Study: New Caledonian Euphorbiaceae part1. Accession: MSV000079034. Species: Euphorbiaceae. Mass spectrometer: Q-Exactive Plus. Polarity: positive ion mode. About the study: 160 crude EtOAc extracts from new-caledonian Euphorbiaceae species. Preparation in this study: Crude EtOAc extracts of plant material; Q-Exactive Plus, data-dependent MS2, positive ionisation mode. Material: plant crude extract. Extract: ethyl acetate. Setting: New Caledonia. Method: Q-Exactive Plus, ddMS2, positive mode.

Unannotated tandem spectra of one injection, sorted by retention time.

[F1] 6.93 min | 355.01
{"mz": [67.055, 69.071, 81.070, 83.086, 93.070, 95.086, 97.101, 109.102, 121.102, 266.998, 308.900, 339.990, 340.994, 355.014],
 "intensity": [0.01, 0.01, 0.01, 0.01, 0.01, 0.02, 0.01, 0.01, 0.01, 0.01, 0.01, 0.36, 0.04, 1.00]}

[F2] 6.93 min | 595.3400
{"mz": [227.058, 243.089, 294.077, 307.084, 465.268, 467.283, 480.216, 495.241, 496.248, 511.273, 512.277, 529.283, 530.287, 531.299],
 "intensity": [0.08, 0.09, 0.08, 0.11, 0.16, 0.16, 0.20, 0.36, 0.27, 0.72, 0.15, 1.00, 0.19, 0.39]}

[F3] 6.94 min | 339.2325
{"mz": [81.071, 95.086, 105.070, 107.086, 119.086, 131.086, 145.101, 171.117, 175.148, 197.133, 223.148, 279.211, 293.227, 339.232],
 "intensity": [1.00, 0.26, 0.40, 0.13, 0.22, 0.24, 0.32, 0.18, 0.37, 0.39, 0.19, 0.25, 0.31, 0.25]}

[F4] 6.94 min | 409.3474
{"mz": [81.071, 95.086, 107.086, 109.102, 119.086, 121.101, 133.101, 135.117, 147.117, 161.132, 187.148, 189.164, 191.180, 201.164],
 "intensity": [0.56, 1.00, 0.74, 0.65, 0.62, 0.77, 0.46, 0.80, 0.47, 0.47, 0.77, 0.48, 0.49, 0.56]}

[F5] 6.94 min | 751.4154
{"mz": [167.056, 181.072, 239.064, 399.191, 441.237, 457.233, 485.227, 500.251, 634.321, 675.362, 676.369, 703.395, 704.395, 718.416],
 "intensity": [0.13, 0.11, 0.18, 0.19, 0.32, 1.00, 0.14, 0.25, 0.13, 0.33, 0.23, 0.48, 0.15, 0.19]}

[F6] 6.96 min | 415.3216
{"mz": [81.071, 93.071, 95.086, 107.086, 109.102, 121.101, 133.102, 135.117, 137.133, 147.117, 149.133, 161.133, 177.164, 203.180],
 "intensity": [0.30, 0.26, 1.00, 0.55, 0.71, 0.71, 0.40, 0.60, 0.24, 0.41, 0.40, 0.37, 0.58, 0.34]}

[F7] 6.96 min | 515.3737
{"mz": [64.019, 95.086, 121.102, 135.117, 147.117, 149.133, 163.148, 177.164, 187.148, 189.164, 201.164, 205.159, 451.359, 469.368],
 "intensity": [0.12, 0.14, 0.08, 0.10, 0.14, 0.14, 0.11, 0.16, 0.24, 0.79, 0.11, 1.00, 0.08, 0.14]}

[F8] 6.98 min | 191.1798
{"mz": [55.055, 69.071, 81.071, 83.086, 93.071, 95.086, 97.102, 107.086, 109.102, 121.102, 123.117, 135.117, 149.133, 191.180],
 "intensity": [0.08, 0.29, 0.19, 0.20, 0.27, 0.83, 0.14, 0.51, 0.46, 0.87, 0.08, 0.83, 0.18, 1.00]}

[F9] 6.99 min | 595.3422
{"mz": [262.086, 280.098, 294.076, 449.235, 450.244, 451.251, 457.262, 465.267, 467.284, 495.238, 496.245, 511.272, 529.284, 531.300],
 "intensity": [0.21, 0.20, 0.32, 0.20, 0.27, 0.21, 0.42, 1.00, 0.85, 0.25, 0.22, 0.71, 0.99, 0.59]}

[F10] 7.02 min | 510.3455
{"mz": [60.045, 89.060, 163.039, 179.035, 262.087, 264.270, 282.280, 294.077, 300.291, 449.238, 465.268, 467.285, 478.318, 479.321],
 "intensity": [1.00, 0.06, 0.06, 0.16, 0.05, 0.04, 0.20, 0.07, 0.12, 0.05, 0.06, 0.10, 0.45, 0.09]}

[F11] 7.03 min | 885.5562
{"mz": [69.071, 473.199, 474.207, 475.215, 519.242, 520.243, 547.237, 548.240, 579.263, 580.264, 606.250, 607.257, 608.261, 797.538],
 "intensity": [0.03, 0.05, 0.03, 0.04, 0.15, 0.03, 1.00, 0.22, 0.13, 0.03, 0.07, 0.18, 0.04, 0.02]}

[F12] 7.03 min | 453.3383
{"mz": [95.086, 107.086, 109.102, 119.086, 121.102, 133.102, 145.102, 159.117, 175.149, 177.165, 187.149, 189.165, 201.165, 311.238],
 "intensity": [0.89, 0.84, 0.67, 0.73, 0.90, 0.68, 0.58, 0.53, 0.64, 0.51, 0.76, 0.51, 1.00, 0.57]}

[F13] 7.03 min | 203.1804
{"mz": [69.071, 81.071, 93.071, 95.086, 105.071, 107.086, 109.102, 119.086, 121.102, 133.102, 147.118, 161.133, 175.149, 203.180],
 "intensity": [0.11, 0.12, 0.07, 0.41, 0.26, 0.23, 0.31, 0.49, 0.14, 0.75, 0.64, 0.30, 0.09, 1.00]}

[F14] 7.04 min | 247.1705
{"mz": [93.071, 95.086, 105.071, 107.086, 119.086, 131.086, 133.102, 145.102, 147.117, 159.118, 173.133, 177.092, 201.165, 202.168],
 "intensity": [0.11, 0.18, 0.14, 0.23, 0.36, 0.14, 0.55, 0.30, 0.11, 0.35, 0.18, 0.44, 1.00, 0.14]}

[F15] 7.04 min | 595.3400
{"mz": [245.047, 261.080, 262.087, 280.098, 281.105, 294.077, 432.196, 447.219, 449.237, 450.243, 451.253, 465.270, 467.284, 468.288],
 "intensity": [0.10, 0.14, 0.24, 0.22, 0.15, 0.36, 0.11, 0.11, 0.62, 0.20, 0.25, 0.32, 1.00, 0.18]}

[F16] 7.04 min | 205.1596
{"mz": [95.086, 107.086, 119.086, 121.102, 135.117, 145.102, 149.097, 149.133, 161.133, 163.112, 163.149, 164.116, 187.149, 205.160],
 "intensity": [0.11, 0.30, 0.13, 0.22, 0.10, 0.09, 0.12, 0.09, 0.09, 1.00, 0.12, 0.08, 0.09, 0.20]}

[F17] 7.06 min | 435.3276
{"mz": [93.071, 95.086, 107.086, 109.102, 119.086, 121.102, 133.102, 163.148, 173.133, 175.149, 177.164, 201.164, 215.180, 435.328],
 "intensity": [0.40, 0.84, 0.77, 0.62, 0.60, 1.00, 0.84, 0.57, 0.43, 0.85, 0.76, 0.63, 0.42, 0.61]}

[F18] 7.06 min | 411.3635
{"mz": [81.070, 95.086, 107.086, 109.102, 119.086, 121.101, 135.117, 149.133, 161.133, 163.148, 175.148, 177.164, 189.164, 203.180],
 "intensity": [0.35, 1.00, 0.65, 0.53, 0.26, 0.56, 0.43, 0.50, 0.29, 0.84, 0.31, 0.30, 0.42, 0.30]}

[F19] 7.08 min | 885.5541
{"mz": [69.071, 473.196, 474.203, 475.213, 519.241, 520.244, 533.218, 547.235, 548.238, 579.261, 580.265, 606.248, 607.255, 608.259],
 "intensity": [0.03, 0.04, 0.03, 0.04, 0.13, 0.03, 0.02, 1.00, 0.22, 0.12, 0.03, 0.08, 0.18, 0.04]}

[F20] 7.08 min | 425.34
{"mz": [69.071, 81.070, 95.086, 107.086, 109.102, 121.101, 123.117, 135.117, 137.133, 147.117, 149.133, 161.133, 163.148, 219.174],
 "intensity": [0.31, 0.59, 1.00, 0.42, 0.61, 0.40, 0.33, 0.38, 0.49, 0.28, 0.31, 0.27, 0.39, 0.34]}

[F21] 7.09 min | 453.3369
{"mz": [81.070, 95.086, 107.086, 109.102, 119.086, 121.101, 133.101, 135.117, 145.101, 147.117, 173.133, 175.148, 187.148, 201.164],
 "intensity": [0.84, 0.84, 1.00, 0.75, 0.55, 0.99, 0.92, 0.52, 0.57, 0.62, 0.52, 0.97, 0.74, 0.93]}

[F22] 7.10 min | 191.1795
{"mz": [63.914, 69.071, 81.070, 83.086, 93.070, 95.086, 97.102, 107.086, 109.102, 121.102, 123.117, 135.117, 149.133, 191.180],
 "intensity": [0.08, 0.25, 0.13, 0.15, 0.20, 0.71, 0.10, 0.41, 0.39, 0.80, 0.06, 0.65, 0.19, 1.00]}

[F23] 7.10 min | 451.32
{"mz": [69.034, 95.086, 107.086, 119.086, 133.101, 145.101, 159.117, 175.148, 187.148, 189.164, 199.148, 201.164, 217.159, 405.316],
 "intensity": [0.63, 0.78, 0.56, 0.75, 0.70, 0.91, 0.87, 0.77, 0.76, 1.00, 0.66, 0.80, 0.64, 0.58]}

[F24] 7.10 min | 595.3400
{"mz": [261.078, 262.086, 280.097, 281.106, 294.077, 449.236, 450.242, 451.252, 465.269, 467.283, 468.287, 511.273, 529.284, 531.299],
 "intensity": [0.14, 0.24, 0.21, 0.13, 0.45, 0.65, 0.22, 0.24, 0.43, 1.00, 0.19, 0.19, 0.27, 0.15]}

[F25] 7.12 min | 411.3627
{"mz": [81.070, 95.086, 107.086, 109.101, 119.086, 121.101, 133.101, 135.117, 149.132, 161.132, 163.148, 175.148, 189.164, 203.179],
 "intensity": [0.40, 1.00, 0.64, 0.50, 0.26, 0.57, 0.25, 0.38, 0.47, 0.27, 0.82, 0.29, 0.38, 0.27]}

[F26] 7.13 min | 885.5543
{"mz": [69.071, 473.196, 474.202, 475.212, 519.240, 533.217, 545.220, 546.225, 547.234, 548.238, 579.261, 606.247, 607.255, 608.260],
 "intensity": [0.04, 0.05, 0.04, 0.05, 0.13, 0.03, 0.04, 0.04, 1.00, 0.23, 0.12, 0.08, 0.18, 0.04]}

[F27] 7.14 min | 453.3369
{"mz": [81.070, 95.086, 107.086, 109.101, 119.086, 121.101, 133.101, 147.117, 159.117, 173.132, 175.148, 187.148, 189.164, 201.164],
 "intensity": [0.55, 0.78, 0.65, 0.56, 0.72, 0.63, 0.78, 0.50, 0.49, 0.54, 0.64, 0.69, 0.48, 1.00]}

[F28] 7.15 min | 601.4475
{"mz": [249.149, 303.232, 319.227, 333.243, 347.222, 361.238, 363.253, 377.269, 413.305, 415.287, 431.315, 565.426, 583.437, 584.440],
 "intensity": [0.14, 0.05, 0.08, 0.11, 0.08, 0.16, 0.04, 0.05, 0.09, 0.04, 0.04, 0.11, 1.00, 0.24]}

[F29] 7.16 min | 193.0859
{"mz": [91.055, 93.070, 105.070, 115.054, 137.060, 137.096, 147.080, 150.067, 160.052, 165.091, 175.075, 176.079, 178.062, 193.086],
 "intensity": [0.02, 0.02, 0.02, 0.02, 0.09, 0.02, 0.07, 0.03, 0.06, 0.14, 0.28, 0.02, 0.08, 1.00]}

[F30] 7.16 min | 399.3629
{"mz": [57.071, 69.070, 81.070, 83.086, 95.086, 97.102, 107.086, 109.101, 133.101, 147.117, 159.117, 161.132, 173.132, 381.351],
 "intensity": [0.46, 0.42, 0.69, 0.42, 0.89, 0.49, 0.42, 0.58, 0.51, 0.49, 1.00, 0.46, 0.45, 0.56]}

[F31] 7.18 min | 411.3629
{"mz": [81.070, 95.086, 107.086, 109.102, 119.086, 121.101, 123.117, 133.101, 135.117, 149.132, 161.132, 163.148, 189.164, 327.078],
 "intensity": [0.57, 1.00, 0.62, 0.75, 0.37, 0.63, 0.37, 0.38, 0.58, 0.41, 0.39, 0.68, 0.52, 0.63]}

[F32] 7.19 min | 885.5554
{"mz": [69.071, 473.197, 474.204, 475.212, 519.241, 533.218, 545.219, 546.223, 547.235, 548.238, 579.261, 606.248, 607.255, 608.259],
 "intensity": [0.04, 0.05, 0.05, 0.05, 0.12, 0.03, 0.04, 0.04, 1.00, 0.23, 0.13, 0.08, 0.18, 0.04]}

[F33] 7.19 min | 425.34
{"mz": [69.071, 81.070, 95.086, 107.086, 109.102, 121.101, 123.117, 133.101, 135.117, 137.133, 161.133, 189.164, 217.159, 425.342],
 "intensity": [0.17, 0.29, 0.53, 0.27, 0.37, 0.28, 0.21, 0.18, 0.23, 0.21, 0.19, 0.18, 0.21, 1.00]}

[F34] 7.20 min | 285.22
{"mz": [81.070, 95.086, 109.102, 116.972, 159.117, 173.133, 187.148, 197.133, 211.148, 233.900, 238.879, 267.211, 268.214, 285.221],
 "intensity": [0.15, 0.20, 0.15, 0.17, 0.17, 0.20, 0.21, 0.40, 0.22, 0.29, 0.15, 1.00, 0.14, 0.79]}

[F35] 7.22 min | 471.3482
{"mz": [69.071, 95.086, 107.086, 109.102, 121.102, 135.117, 366.291, 367.299, 383.332, 384.335, 425.342, 435.326, 453.337, 454.341],
 "intensity": [0.09, 0.16, 0.09, 0.11, 0.11, 0.08, 0.09, 0.09, 0.68, 0.15, 0.33, 0.15, 1.00, 0.27]}

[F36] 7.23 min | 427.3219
{"mz": [57.071, 69.071, 81.071, 83.086, 95.086, 107.086, 109.102, 119.086, 121.102, 133.102, 135.117, 145.101, 147.117, 381.315],
 "intensity": [0.21, 1.00, 0.19, 0.30, 0.31, 0.22, 0.23, 0.12, 0.17, 0.12, 0.18, 0.11, 0.11, 0.20]}

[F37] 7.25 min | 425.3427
{"mz": [81.071, 95.086, 107.086, 109.102, 119.086, 121.102, 123.117, 135.117, 137.133, 149.133, 161.133, 163.148, 191.180, 219.175],
 "intensity": [0.48, 1.00, 0.52, 0.66, 0.44, 0.52, 0.35, 0.36, 0.35, 0.33, 0.33, 0.32, 0.39, 0.44]}

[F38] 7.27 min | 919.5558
{"mz": [64.016, 64.019, 181.011, 206.990, 225.001, 443.278, 471.273, 472.276],
 "intensity": [0.04, 0.02, 0.06, 0.23, 0.27, 0.04, 1.00, 0.17]}

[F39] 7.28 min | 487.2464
{"mz": [81.071, 83.087, 95.086, 115.065, 284.850, 427.356, 461.419],
 "intensity": [0.64, 0.47, 0.65, 0.53, 0.55, 1.00, 0.54]}

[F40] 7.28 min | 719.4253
{"mz": [94.027, 163.049, 301.178, 370.200, 441.237, 442.241, 719.425],
 "intensity": [0.02, 0.01, 0.01, 0.08, 0.19, 0.03, 1.00]}

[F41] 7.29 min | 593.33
{"mz": [478.202, 479.205, 492.218, 493.225, 494.233, 509.257, 510.261, 511.235, 527.268, 528.270, 529.283, 530.289, 569.313, 570.317],
 "intensity": [0.26, 0.05, 0.09, 0.29, 0.15, 0.74, 0.18, 0.09, 1.00, 0.23, 0.47, 0.10, 0.07, 0.03]}

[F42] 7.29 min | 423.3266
{"mz": [83.086, 95.086, 107.086, 109.101, 121.102, 133.102, 135.117, 159.117, 201.128, 201.164, 203.143, 205.159, 219.174, 423.326],
 "intensity": [0.04, 0.05, 0.04, 0.05, 0.04, 0.06, 0.05, 0.04, 0.10, 0.04, 0.21, 0.20, 0.04, 1.00]}

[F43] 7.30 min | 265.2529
{"mz": [55.055, 57.071, 67.055, 69.071, 81.071, 83.086, 95.086, 97.102, 109.102, 111.117, 121.102, 135.117, 149.133, 265.253],
 "intensity": [0.40, 0.34, 0.36, 0.97, 0.62, 1.00, 0.72, 0.88, 0.45, 0.32, 0.38, 0.41, 0.25, 0.26]}

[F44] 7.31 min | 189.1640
{"mz": [69.071, 81.071, 91.055, 93.071, 95.086, 105.070, 107.086, 109.102, 119.086, 121.102, 133.101, 147.117, 161.133, 189.164],
 "intensity": [0.08, 0.16, 0.07, 0.07, 0.33, 0.26, 0.19, 0.09, 0.50, 0.20, 0.76, 0.40, 0.14, 1.00]}

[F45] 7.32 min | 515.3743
{"mz": [95.086, 119.086, 121.101, 133.101, 135.117, 147.117, 187.149, 189.164, 201.164, 203.180, 205.159, 255.211, 373.274, 469.369],
 "intensity": [0.28, 0.31, 0.25, 0.24, 0.33, 0.32, 0.30, 1.00, 0.69, 0.43, 0.44, 0.25, 0.35, 0.84]}

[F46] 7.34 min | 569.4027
{"mz": [63.943, 63.946, 74.049, 89.060, 261.925, 264.855, 569.402],
 "intensity": [0.20, 0.04, 0.01, 0.03, 0.02, 0.02, 1.00]}

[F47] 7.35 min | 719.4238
{"mz": [64.007, 64.010, 163.048, 301.179, 370.200, 385.455, 441.236, 582.118, 609.422, 653.270, 719.424],
 "intensity": [0.10, 0.01, 0.01, 0.01, 0.07, 0.01, 0.22, 0.01, 0.01, 0.01, 1.00]}

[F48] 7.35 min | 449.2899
{"mz": [55.055, 57.071, 69.071, 71.086, 81.071, 83.086, 95.086, 97.102, 109.102, 137.060, 165.055, 189.055, 361.275, 362.278],
 "intensity": [0.05, 0.08, 0.18, 0.06, 0.11, 0.12, 0.13, 0.12, 0.11, 0.05, 0.09, 0.05, 1.00, 0.20]}

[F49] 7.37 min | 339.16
{"mz": [159.011, 167.016, 171.011, 172.991, 173.027, 176.985, 185.026, 187.006, 189.006, 191.001, 201.022, 203.001, 205.017, 227.037],
 "intensity": [0.19, 0.16, 0.23, 0.28, 0.21, 0.55, 0.19, 0.40, 0.19, 1.00, 0.17, 0.16, 0.27, 0.19]}

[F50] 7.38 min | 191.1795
{"mz": [69.071, 81.071, 83.086, 93.071, 95.086, 97.102, 107.086, 109.102, 121.102, 123.117, 135.117, 136.121, 149.133, 191.180],
 "intensity": [0.23, 0.08, 0.15, 0.16, 0.55, 0.07, 0.31, 0.54, 0.54, 0.07, 0.83, 0.06, 0.45, 1.00]}

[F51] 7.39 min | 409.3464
{"mz": [81.070, 95.086, 107.086, 109.101, 121.101, 133.101, 135.080, 135.117, 149.132, 163.148, 175.148, 187.148, 189.163, 203.179],
 "intensity": [0.40, 1.00, 0.61, 0.62, 0.60, 0.42, 0.44, 0.39, 0.39, 0.46, 0.49, 0.42, 0.42, 0.70]}

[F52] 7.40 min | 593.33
{"mz": [245.048, 279.090, 430.183, 445.206, 447.221, 448.228, 449.238, 463.253, 464.256, 465.270, 466.275, 509.259, 527.269, 529.286],
 "intensity": [0.26, 0.50, 0.25, 0.20, 0.97, 0.66, 0.43, 0.87, 0.21, 1.00, 0.20, 0.40, 0.37, 0.27]}

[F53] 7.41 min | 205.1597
{"mz": [93.071, 95.086, 107.086, 113.964, 119.086, 121.102, 145.102, 149.097, 161.133, 163.112, 163.149, 164.116, 187.149, 205.160],
 "intensity": [0.06, 0.07, 0.23, 0.07, 0.11, 0.17, 0.08, 0.13, 0.09, 1.00, 0.10, 0.08, 0.09, 0.21]}

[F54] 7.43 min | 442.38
{"mz": [81.071, 95.087, 107.087, 109.102, 119.087, 121.102, 133.102, 135.118, 137.134, 147.118, 149.134, 163.150, 177.165, 189.165],
 "intensity": [0.55, 1.00, 0.61, 0.77, 0.29, 0.82, 0.41, 0.54, 0.32, 0.32, 0.38, 0.31, 0.69, 0.35]}

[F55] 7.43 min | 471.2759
{"mz": [58.978, 109.057, 181.013, 206.992, 225.003, 339.201, 436.994, 471.275],
 "intensity": [0.06, 0.06, 0.37, 1.00, 0.66, 0.08, 0.06, 0.89]}

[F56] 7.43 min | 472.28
{"mz": [95.087, 121.103, 133.102, 181.012, 187.149, 188.819, 206.992, 207.994, 225.003, 226.006, 260.031, 271.798, 443.280, 472.279],
 "intensity": [0.05, 0.05, 0.04, 0.36, 0.03, 0.03, 1.00, 0.11, 0.81, 0.12, 0.03, 0.03, 0.05, 0.45]}

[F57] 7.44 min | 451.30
{"mz": [55.055, 57.071, 69.071, 71.087, 81.071, 83.087, 95.087, 96.090, 97.102, 109.102, 165.056, 361.277, 362.280, 363.283],
 "intensity": [0.08, 0.10, 0.18, 0.07, 0.12, 0.12, 0.13, 0.05, 0.12, 0.09, 0.08, 0.16, 1.00, 0.25]}

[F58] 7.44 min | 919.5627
{"mz": [181.012, 206.992, 225.003, 226.006, 443.281, 471.276, 472.279],
 "intensity": [0.06, 0.22, 0.29, 0.02, 0.05, 1.00, 0.16]}

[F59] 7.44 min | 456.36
{"mz": [95.087, 107.087, 109.102, 119.087, 121.102, 133.102, 135.118, 175.150, 177.165, 187.150, 189.165, 203.181, 204.184, 205.160],
 "intensity": [0.77, 0.47, 0.54, 0.34, 0.47, 0.39, 0.38, 0.40, 0.46, 0.32, 0.50, 0.98, 0.32, 1.00]}

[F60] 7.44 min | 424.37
{"mz": [81.071, 95.087, 107.087, 109.102, 121.102, 123.118, 133.102, 135.118, 147.118, 149.134, 161.134, 189.165, 201.166, 203.181],
 "intensity": [0.53, 1.00, 0.60, 0.77, 0.68, 0.32, 0.47, 0.48, 0.48, 0.39, 0.43, 0.52, 0.31, 0.56]}
